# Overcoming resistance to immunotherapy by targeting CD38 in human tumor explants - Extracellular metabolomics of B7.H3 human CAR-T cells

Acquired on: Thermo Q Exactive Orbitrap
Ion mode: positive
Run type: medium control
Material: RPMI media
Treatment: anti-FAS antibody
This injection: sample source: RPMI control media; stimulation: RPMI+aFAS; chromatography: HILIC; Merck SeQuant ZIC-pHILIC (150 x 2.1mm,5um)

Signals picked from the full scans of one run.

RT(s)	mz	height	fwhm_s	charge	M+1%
518	147.040	3.9e5	8	-	-
518	255.067	2.8e5	13	-	-
521	368.136	7.3e5	15	-	-
521	248.113	5.4e5	12	-	-
521	350.125	3.0e5	8	-	-
522	351.159	1.9e6	13	1	16
522	191.103	8.9e5	15	-	-
522	388.151	6.1e5	10	-	-
522	299.135	5.7e5	16	-	-
522	280.043	2.6e5	10	-	-
523	178.086	1.7e6	34	-	-
523	109.029	4.3e5	13	-	-
524	120.081	1.9e6	32	-	-
524	142.086	7.5e5	15	-	-
524	556.054	4.2e5	8	-	-
524	141.066	3.0e5	26	-	-
525	90.055	2.6e6	5	-	-
525	171.077	8.5e5	17	-	-
525	242.284	7.6e5	12	-	-
525	184.133	7.5e5	15	-	-
525	289.041	5.6e5	13	-	-
525	236.077	3.5e5	8	-	-
525	169.061	2.8e5	14	-	-
526	111.075	2.1e6	3	-	-
526	186.149	1.5e6	13	1	11
526	208.082	1.0e6	8	-	-
526	192.102	9.8e5	19	-	-
526	605.063	9.6e5	15	-	-
526	97.029	7.2e5	13	-	-
526	234.149	6.4e5	13	-	-
526	142.123	6.1e5	28	-	-
526	218.121	3.7e5	6	-	-
526	445.054	3.3e5	8	-	-
526	113.046	3.0e5	6	-	-
526	143.034	2.9e5	12	-	-
528	219.134	2.4e6	10	-	-
528	318.130	2.0e6	14	-	-
528	179.041	1.8e6	18	-	-
528	442.060	1.8e6	20	-	-
528	137.046	1.7e6	23	-	-
528	342.044	1.7e6	20	-	-
528	450.048	1.6e6	18	-	-
528	721.056	1.3e6	17	-	-
528	488.179	8.8e5	14	-	-
528	170.118	7.4e5	16	-	-
528	505.049	6.9e5	15	-	-
528	603.066	6.5e5	16	-	-
528	168.066	5.4e5	9	-	-
528	79.007	4.4e5	17	-	-
528	152.035	4.2e5	7	-	-
528	79.673	3.4e5	10	-	-
528	718.022	3.3e5	15	-	-
528	153.066	2.8e5	16	-	-
528	157.061	2.7e5	7	-	-
529	287.044	1.5e6	17	-	-
529	140.082	1.4e6	26	-	-
529	495.063	1.4e6	17	-	-
529	554.057	1.3e6	8	-	-
529	256.093	1.1e6	8	-	-
529	304.046	5.9e5	22	-	-
529	550.063	5.8e5	16	-	-
529	172.072	5.7e5	6	-	-
529	344.042	4.6e5	14	-	-
529	79.672	2.7e5	9	-	-
530	393.051	2.3e6	16	-	-
530	177.044	2.2e6	18	-	-
530	707.076	2.1e6	20	-	-
530	391.054	1.9e6	20	-	-
530	292.103	1.6e6	11	-	-
530	283.050	1.4e6	18	-	-
530	607.061	1.3e6	16	-	-
530	389.057	1.2e6	15	-	-
530	120.061	1.2e6	8	-	-
530	192.077	7.4e5	7	-	-
530	79.451	5.0e5	17	-	-
530	447.051	4.7e5	5	-	-
530	78.784	3.8e5	9	-	-
530	210.088	3.7e5	10	-	-
531	310.113	2.6e6	11	-	-
531	285.047	2.2e6	18	-	-
531	111.068	1.8e6	15	-	-
531	82.053	1.3e6	15	-	-
531	552.061	1.0e6	16	1	56
531	658.067	9.8e5	16	-	-
531	104.095	7.9e5	6	-	-
532	336.053	2.8e6	20	-	-
532	139.098	2.2e6	27	-	-
532	503.052	2.1e6	17	-	-
532	132.117	1.8e6	14	-	-
532	332.095	1.8e6	9	-	-
532	93.045	1.6e6	14	-	-
532	81.045	1.3e6	8	-	-
532	107.066	1.3e6	10	-	-
532	95.060	9.9e5	18	-	-
532	121.063	7.7e5	7	-	-
532	266.109	7.5e5	15	-	-
532	117.076	7.4e5	14	-	-
532	98.060	6.8e5	13	-	-
532	79.229	6.7e5	18	-	-
532	184.073	6.5e5	14	-	-
